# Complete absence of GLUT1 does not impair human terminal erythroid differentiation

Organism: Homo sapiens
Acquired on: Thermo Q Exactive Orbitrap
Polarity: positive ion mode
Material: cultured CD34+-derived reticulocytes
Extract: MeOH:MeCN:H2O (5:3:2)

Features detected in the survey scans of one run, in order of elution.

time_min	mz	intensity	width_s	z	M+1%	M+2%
0.42	155.9672	7.2e3	10	-	-	-
0.42	276.8966	7.2e3	7	-	-	-
0.42	165.0913	7.1e3	2	-	-	-
0.42	84.0897	6.8e3	4	-	-	-
0.42	167.9986	6.5e3	3	-	-	-
0.43	668.1765	8.4e3	15	-	-	-
0.43	434.1696	8.0e3	9	-	-	-
0.43	182.0292	6.2e3	3	-	-	-
0.44	77.0020	8.3e3	5	-	-	-
0.44	138.9802	7.5e3	6	-	-	-
0.44	142.9481	7.1e3	11	-	-	-
0.45	337.0748	6.7e3	4	-	-	-
0.45	129.9534	6.6e3	7	-	-	-
0.46	213.1485	9.1e3	15	-	-	-
0.46	164.0015	6.3e3	4	-	-	-
0.46	174.1125	6.1e3	6	-	-	-
0.47	213.1848	9.1e3	5	-	-	-
0.47	179.1069	7.1e3	16	-	-	-
0.47	241.8837	6.6e3	5	-	-	-
0.48	70.5152	1.0e4	15	-	-	-
0.48	596.1370	9.0e3	7	-	-	-
0.48	232.9801	8.9e3	13	-	-	-
0.48	88.1128	8.4e3	9	-	-	-
0.48	131.0703	6.9e3	6	-	-	-
0.48	226.9546	6.3e3	4	-	-	-
0.48	282.2214	5.4e3	3	-	-	-
0.49	129.0524	9.5e3	9	-	-	-
0.49	152.0473	8.4e3	5	-	-	-
0.49	139.0502	7.9e3	16	-	-	-
0.49	174.9568	7.8e3	4	-	-	-
0.49	110.1049	7.4e3	4	-	-	-
0.49	160.9648	7.1e3	6	-	-	-
0.50	91.0579	9.8e3	18	-	-	-
0.50	556.1728	8.7e3	6	-	-	-
0.50	538.1638	7.1e3	5	-	-	-
0.51	117.0913	7.0e3	7	-	-	-
0.53	251.8290	3.7e4	3	-	-	-
0.53	184.8670	2.7e4	3	-	-	-
0.53	297.1154	1.4e4	2	-	-	-
0.53	164.9300	1.0e4	7	-	-	-
0.53	760.2207	1.0e4	8	-	-	-
0.53	189.1236	1.9e4	2	-	-	-
0.53	90.0091	1.4e4	13	-	-	-
0.54	71.5299	1.6e5	2	-	-	-
0.55	93.6025	9.6e4	3	-	-	-
0.55	213.8027	2.3e4	2	-	-	-
0.55	214.1400	2.0e4	2	-	-	-
0.55	202.9970	2.0e4	2	-	-	-
0.55	85.5910	1.8e4	2	-	-	-
0.55	295.1192	1.7e4	3	-	-	-
0.55	293.1188	1.5e4	2	-	-	-
0.55	141.0064	2.0e5	2	1	12	41
0.55	94.5457	1.9e5	2	1	14	-
0.55	85.0893	1.5e5	3	-	-	-
0.55	168.4444	1.4e5	3	3	27	-
0.55	80.0352	5.5e4	2	-	-	-
0.55	233.9679	5.4e4	2	-	-	-
0.55	179.9906	5.2e4	2	-	-	-
0.55	119.9879	4.9e4	2	-	-	-
0.55	161.9801	3.8e4	2	-	-	-
0.55	117.0662	3.4e4	3	-	-	-
0.55	227.9444	3.4e4	2	-	-	-
0.55	101.9775	3.3e4	2	-	-	-
0.55	159.0170	3.0e4	2	-	-	-
0.55	172.0455	2.9e4	2	-	-	-
0.55	161.0294	2.8e4	2	-	-	-
0.55	85.0404	2.7e4	2	-	-	-
0.55	240.9526	2.7e4	2	-	-	-
0.55	263.9466	2.6e4	2	-	-	-
0.55	177.0244	2.4e4	2	-	-	-
0.55	263.1601	2.1e4	2	-	-	-
0.55	145.0095	1.9e4	2	-	-	-
0.55	115.0506	1.6e4	2	-	-	-
0.55	238.1295	1.4e4	4	-	-	-
0.56	218.9835	2.0e5	1	1	16	24
0.56	182.9623	1.9e5	2	1	20	30
0.56	94.5461	1.9e5	2	-	-	-
0.56	101.0257	1.9e5	2	-	-	-
0.56	86.9934	1.8e5	2	-	-	-
0.56	71.5316	1.8e5	2	-	-	-
0.56	68.9830	1.8e5	2	-	-	-
0.56	117.9908	1.6e5	2	-	-	-
0.56	94.5474	1.4e5	2	-	-	-
0.56	265.0154	1.2e5	1	1	25	-
0.56	86.0971	9.9e4	2	-	-	-
0.56	124.0246	9.3e4	2	-	-	-
0.56	252.1629	9.1e4	2	2	23	-
0.56	268.9478	9.0e4	1	-	-	-
0.56	159.0138	8.6e4	2	-	-	-
0.56	231.9707	7.8e4	2	-	-	-
0.56	89.5456	7.4e4	2	-	-	-
0.56	75.0331	7.3e4	2	-	-	-
0.56	255.9387	7.2e4	2	-	-	-
0.56	91.0148	7.2e4	2	-	-	-
0.56	142.0349	7.2e4	2	-	-	-
0.56	90.5076	7.0e4	3	-	-	-
0.56	118.0352	6.1e4	2	-	-	-
0.56	126.5948	5.4e4	2	-	-	-
0.56	136.0244	4.9e4	2	-	-	-
0.56	66.0198	4.9e4	2	-	-	-
0.56	244.9467	4.8e4	2	-	-	-
0.56	72.5304	4.8e4	2	-	-	-
0.56	65.0120	4.4e4	1	-	-	-
0.56	105.0038	4.4e4	2	-	-	-
0.56	91.5430	4.2e4	3	-	-	-
0.56	144.9569	4.0e4	2	-	-	-
0.56	94.5921	4.0e4	2	-	-	-
0.56	88.9909	4.0e4	1	-	-	-
0.56	149.5973	3.6e4	1	-	-	-
0.56	169.0458	3.6e4	1	-	-	-
0.56	91.5053	3.3e4	2	-	-	-
0.56	102.1157	3.2e4	3	-	-	-
0.56	119.0142	3.1e4	2	-	-	-
0.56	69.9838	3.1e4	1	-	-	-
0.56	165.0509	3.0e4	2	-	-	-
0.56	234.1811	2.9e4	2	-	-	-
0.56	87.9942	2.8e4	1	-	-	-
0.56	80.5404	2.7e4	1	-	-	-
0.56	232.9227	2.6e4	2	-	-	-
0.56	179.9811	2.5e4	2	-	-	-
0.56	207.9854	2.5e4	2	-	-	-
0.56	90.0091	2.4e4	1	-	-	-
0.56	85.0291	2.2e4	2	-	-	-
0.56	149.9529	1.7e4	2	-	-	-
0.57	72.0816	2.2e5	3	-	-	-
0.57	158.1651	1.3e5	3	-	-	-
0.57	84.0383	1.1e5	2	-	-	-
0.57	234.1448	4.3e4	2	-	-	-
0.57	89.1080	3.7e4	2	-	-	-
0.57	78.0377	1.8e4	2	-	-	-
0.57	318.9371	2.4e5	1	-	-	-
0.57	250.9497	1.6e5	1	-	-	-
0.57	215.2229	1.5e5	4	-	-	-
0.57	268.9601	1.1e5	1	-	-	-
0.57	115.0869	7.0e4	2	-	-	-
0.57	70.0660	5.0e4	3	-	-	-
0.57	204.2201	3.0e4	2	-	-	-
0.58	356.9052	1.9e5	2	-	-	-
0.58	99.0558	1.2e5	9	-	-	-
0.58	832.8155	1.0e5	1	-	-	-
0.58	426.8903	7.1e4	1	-	-	-
0.58	245.2332	6.8e4	3	-	-	-
0.58	220.9307	6.4e4	1	-	-	-
0.58	680.8679	2.1e5	1	-	-	-
0.58	748.8552	1.7e5	1	-	-	-
0.58	628.8543	1.6e5	1	-	-	-
0.58	492.8799	1.6e5	1	-	-	-
0.58	560.8675	1.5e5	1	-	-	-
0.58	169.0946	1.4e5	3	-	-	-
0.58	304.8923	1.4e5	2	-	-	-
0.58	696.8417	1.4e5	1	-	-	-
0.58	440.8669	1.2e5	1	-	-	-
0.58	123.5944	1.2e5	3	-	-	-
0.58	764.8292	1.0e5	1	-	-	-
0.58	313.0355	1.0e5	1	-	-	-
0.58	179.0926	8.3e4	7	-	-	-
0.58	155.0789	7.6e4	1	-	-	-
0.58	900.8039	7.5e4	1	-	-	-
0.58	644.8280	6.0e4	1	-	-	-
0.58	780.8035	5.8e4	1	-	-	-
0.58	372.8797	5.2e4	1	-	-	-
0.58	508.8544	5.0e4	1	-	-	-
0.58	576.8412	4.6e4	1	-	-	-
0.58	193.1308	3.6e4	1	-	-	-
0.58	501.0854	3.4e4	2	-	-	-
0.59	200.0405	2.2e5	3	-	-	-
0.59	974.8113	1.9e5	1	-	-	-
0.59	752.8298	1.8e5	1	-	-	-
0.59	744.8427	1.7e5	1	-	-	-
0.59	178.0585	1.6e5	3	-	-	-
0.59	812.8295	1.4e5	1	-	-	-
0.59	954.7459	1.2e5	1	-	-	-
0.59	742.7970	1.1e5	1	-	-	-
0.59	161.1284	9.3e4	3	-	-	-
0.59	193.0349	7.6e4	2	-	-	-
0.59	964.7802	6.1e4	1	-	-	-
0.60	828.8053	2.2e5	2	-	-	-
0.60	896.7927	1.7e5	1	-	-	-
0.60	480.8326	1.5e5	1	-	-	-
0.60	810.7843	1.2e5	1	-	-	-
0.60	290.8466	9.6e4	1	-	-	-
0.60	336.0148	6.4e4	1	-	-	-
0.60	834.7480	1.9e5	1	-	-	-
0.60	902.7351	1.6e5	1	-	-	-
0.60	86.9093	1.6e5	2	-	-	-
0.60	684.7990	1.4e5	1	-	-	-
0.60	186.9118	1.3e5	2	-	-	-
0.60	820.7719	1.2e5	1	-	-	-
0.60	752.7857	9.6e4	1	-	-	-
0.60	216.0146	9.6e4	2	-	-	-
0.60	413.2658	8.4e4	2	-	-	-
0.61	244.8704	2.0e5	1	-	-	-
0.61	229.1546	5.4e4	3	-	-	-
0.61	236.0795	2.0e5	1	-	-	-
0.61	135.0028	1.7e5	3	-	-	-
0.61	177.0245	1.2e5	3	-	-	-
0.61	302.8289	5.3e4	2	-	-	-
0.62	199.9906	2.2e5	3	-	-	-
0.62	246.1809	2.2e5	2	-	-	-
0.62	74.0972	2.1e5	2	-	-	-
0.62	88.0400	2.1e5	4	-	-	-
0.62	399.1441	2.0e5	1	-	-	-
0.62	302.7452	2.0e5	2	-	-	-
0.62	193.9823	2.0e5	3	-	-	-
0.62	257.9488	1.9e5	2	-	-	-
0.62	273.9228	1.8e5	2	-	-	-
0.62	100.9174	1.6e5	3	-	-	-
0.62	215.9646	1.5e5	3	-	-	-
0.62	147.0762	1.5e5	2	-	-	-
0.62	106.0503	1.5e5	1	-	-	-
0.62	244.7868	1.4e5	2	-	-	-
0.62	164.0293	1.3e5	2	-	-	-
0.62	220.0665	1.1e5	2	-	-	-
0.62	340.8025	1.0e5	2	-	-	-
0.62	192.9986	9.1e4	2	-	-	-
0.62	338.8053	9.0e4	2	-	-	-
0.62	275.9202	7.8e4	1	-	-	-
0.62	169.0582	7.5e4	2	-	-	-
0.62	84.0563	6.0e4	7	-	-	-
0.62	185.1283	2.6e5	2	-	-	-
0.62	176.1029	2.6e5	2	-	-	-
0.62	344.7298	2.6e5	2	-	-	-
0.62	408.6798	2.5e5	2	-	-	-
0.62	506.6248	2.5e5	2	-	-	-
0.62	420.6592	2.5e5	2	-	-	-
0.62	214.0062	2.4e5	2	-	-	-
0.62	422.6564	2.2e5	2	-	-	-
0.62	522.5992	2.1e5	2	-	-	-
0.62	399.0893	2.0e5	1	-	-	-
0.62	102.0554	2.0e5	2	-	-	-
0.62	120.0658	1.9e5	3	-	-	-
0.62	306.7395	1.9e5	2	-	-	-
0.62	134.1175	1.9e5	1	-	-	-
0.62	137.0709	1.8e5	1	-	-	-
0.62	354.7794	1.8e5	3	-	-	-
0.62	496.8393	1.6e5	2	-	-	-
0.62	278.9820	1.6e5	2	-	-	-
0.62	276.7886	1.4e5	2	-	-	-
0.62	412.7378	1.4e5	2	-	-	-
0.62	271.9645	1.4e5	2	-	-	-
0.62	246.7837	1.3e5	2	-	-	-
0.62	287.9382	1.2e5	2	-	-	-
0.62	292.7626	1.2e5	2	-	-	-
0.62	472.6936	1.2e5	2	-	-	-
0.62	434.8865	1.2e5	2	-	-	-
0.62	552.8000	1.1e5	1	-	-	-
0.62	163.1095	9.8e4	1	-	-	-
0.62	470.6965	9.5e4	2	-	-	-
0.62	174.8489	8.8e4	2	-	-	-
0.62	398.7612	8.6e4	2	-	-	-
0.62	427.0947	8.4e4	4	-	-	-
0.62	180.0034	8.2e4	1	-	-	-
0.62	514.8103	7.4e4	2	-	-	-
0.62	408.9355	6.5e4	1	-	-	-
0.62	293.0840	5.4e4	2	-	-	-
0.63	392.9017	2.6e5	2	-	-	-
0.63	224.8853	1.9e5	3	-	-	-
0.63	499.0325	1.9e5	2	-	-	-
0.63	282.8439	1.8e5	3	-	-	-
0.63	284.0794	1.6e5	2	-	-	-
0.63	265.0235	1.5e5	2	-	-	-
0.63	380.9218	1.5e5	2	-	-	-
0.63	166.1073	1.4e5	1	-	-	-
0.63	207.9983	1.4e5	2	-	-	-
0.63	255.0447	1.3e5	2	-	-	-
0.63	229.9797	1.3e5	2	-	-	-
0.63	320.9847	1.3e5	2	-	-	-
0.63	501.0294	1.2e5	2	-	-	-
0.63	452.8575	1.1e5	2	-	-	-
0.63	235.1649	1.1e5	1	-	-	-
0.63	436.8827	1.0e5	3	-	-	-
0.63	450.8605	9.5e4	1	-	-	-
0.63	378.9433	9.0e4	2	-	-	-
0.63	392.7529	8.9e4	2	-	-	-
0.63	380.9406	8.4e4	2	-	-	-
0.63	306.0612	8.2e4	2	-	-	-
0.63	408.7270	8.1e4	1	-	-	-
0.63	365.1049	8.1e4	2	-	-	-
0.63	454.8547	8.0e4	2	-	-	-
0.63	241.0293	7.3e4	3	-	-	-
0.63	338.9378	7.2e4	1	-	-	-
0.63	616.9460	6.8e4	1	-	-	-
0.63	74.0245	6.0e4	3	-	-	-
0.64	129.0546	2.6e5	2	-	-	-
0.64	298.8178	2.4e5	3	-	-	-
0.64	254.8361	2.2e5	3	-	-	-
0.64	242.6418	2.1e5	2	-	-	-
0.64	240.8596	2.1e5	3	-	-	-
0.64	312.7946	1.9e5	3	-	-	-
0.64	182.9020	1.8e5	8	-	-	-
0.64	414.7348	1.7e5	3	-	-	-
0.64	356.7764	1.5e5	3	-	-	-
0.64	176.0406	1.5e5	1	-	-	-
0.64	111.0444	1.5e5	4	-	-	-
0.64	396.9434	1.4e5	3	-	-	-
0.64	353.0215	1.4e5	4	-	-	-
0.64	157.0495	1.3e5	3	-	-	-
0.64	314.7916	1.3e5	3	-	-	-
0.64	372.7505	1.3e5	2	-	-	-
0.64	413.1261	1.2e5	2	-	-	-
0.64	370.7534	1.2e5	2	-	-	-
0.64	192.0143	1.1e5	1	-	-	-
0.64	428.7118	1.0e5	2	-	-	-
0.64	488.6685	1.0e5	2	-	-	-
0.64	119.0836	9.8e4	2	-	-	-
0.64	290.8128	9.7e4	3	-	-	-
0.64	306.9955	9.6e4	2	-	-	-
0.64	293.0183	9.5e4	2	-	-	-
0.64	443.0710	9.0e4	2	-	-	-
0.64	416.7318	8.9e4	2	-	-	-
0.64	438.9282	8.9e4	2	-	-	-
0.64	432.7062	7.2e4	2	-	-	-
0.64	348.7716	7.2e4	2	-	-	-
0.64	244.1114	6.8e4	1	-	-	-
0.64	277.0891	6.8e4	1	-	-	-
0.64	490.6651	6.7e4	2	-	-	-
0.64	348.9799	5.9e4	1	-	-	-
0.64	546.6260	5.9e4	2	-	-	-
0.64	374.7475	5.0e4	2	-	-	-
0.64	276.8361	2.1e5	2	-	-	-
0.64	101.0966	2.0e5	4	-	-	-
0.64	69.0344	1.8e5	3	-	-	-
0.64	664.1154	1.6e5	2	-	-	-
0.64	69.0708	1.4e5	5	-	-	-
0.64	120.9664	1.3e5	10	-	-	-
0.64	87.0447	1.3e5	2	-	-	-
0.64	334.7942	1.1e5	2	-	-	-
0.64	175.0603	9.1e4	3	-	-	-
0.64	292.8098	8.8e4	4	-	-	-
0.64	316.8236	7.4e4	2	-	-	-
0.65	332.5614	2.6e5	2	-	-	-
0.65	338.9851	2.4e5	5	-	-	-
0.65	115.0369	2.4e5	1	-	-	-
0.65	174.8959	2.3e5	7	-	-	-
0.65	80.0502	2.1e5	2	-	-	-
0.65	147.0651	1.9e5	4	-	-	-
0.65	484.2760	1.8e5	2	-	-	-
0.65	260.0528	1.7e5	2	-	-	-
0.65	325.0265	1.5e5	5	-	-	-
0.65	218.8779	1.1e5	3	-	-	-
0.65	320.8651	9.3e4	6	-	-	-
0.65	160.9200	8.7e4	6	-	-	-
0.65	149.0447	8.7e4	3	-	-	-
0.65	358.8208	8.6e4	6	-	-	-
0.65	232.8543	7.7e4	3	-	-	-
0.65	117.0549	6.1e4	3	-	-	-
0.65	186.1306	5.8e4	4	-	-	-
0.65	386.0257	2.3e5	1	-	-	-
0.65	166.0837	2.3e5	2	-	-	-
0.65	408.0076	2.2e5	1	-	-	-
0.65	223.0186	1.6e5	2	-	-	-
0.65	184.0901	1.5e5	1	-	-	-
0.65	109.0288	1.3e5	3	-	-	-
0.65	183.0264	1.0e5	2	-	-	-
0.65	238.9924	9.7e4	2	-	-	-
0.65	163.0600	9.5e4	6	-	-	-
0.65	316.8363	9.3e4	5	-	-	-
0.65	478.1461	8.5e4	2	-	-	-
0.65	325.1125	8.4e4	3	-	-	-
0.65	201.0367	7.8e4	2	-	-	-
0.65	88.0844	7.1e4	4	-	-	-
0.65	126.0220	6.8e4	3	-	-	-
0.66	456.1642	2.3e5	2	-	-	-
0.66	83.0498	2.1e5	2	-	-	-
0.66	71.0500	1.9e5	2	-	-	-
0.66	175.0366	1.9e5	1	-	-	-
0.66	88.0222	1.7e5	2	-	-	-
0.66	247.0423	1.2e5	3	-	-	-
0.66	81.0342	6.4e4	3	-	-	-
0.66	186.1123	2.6e5	1	-	-	-
0.66	375.2232	2.6e5	1	-	-	-
0.66	338.1009	2.3e5	1	-	-	-
0.66	198.0972	2.3e5	13	-	-	-
0.66	320.0905	2.3e5	1	-	-	-
0.66	651.1144	2.3e5	1	-	-	-
0.66	282.1192	2.2e5	2	-	-	-
0.66	274.0916	2.2e5	2	-	-	-
0.66	206.1033	2.2e5	1	-	-	-
0.66	222.1122	2.2e5	2	-	-	-
0.66	405.9840	2.0e5	1	-	-	-
0.66	314.0839	2.0e5	2	-	-	-
0.66	308.5816	1.8e5	1	-	-	-
0.66	380.1114	1.7e5	1	-	-	-
0.66	260.1967	1.5e5	1	-	-	-
0.66	431.9952	1.5e5	1	-	-	-
0.66	148.0426	1.5e5	1	-	-	-
0.66	384.0024	1.5e5	1	-	-	-
0.66	410.1584	1.4e5	1	-	-	-
0.66	136.0756	1.3e5	2	-	-	-
0.66	174.1488	1.3e5	1	-	-	-
0.66	484.1159	1.3e5	1	-	-	-
0.66	205.0472	1.3e5	1	-	-	-
0.66	180.0865	1.2e5	12	-	-	-
0.66	349.0550	1.2e5	2	-	-	-
0.66	162.0217	1.2e5	1	-	-	-
0.66	251.0692	1.2e5	1	-	-	-
0.66	487.9869	1.1e5	2	-	-	-
0.66	492.1041	1.1e5	1	-	-	-
0.66	342.0729	1.1e5	1	-	-	-
0.66	360.0829	1.1e5	1	-	-	-
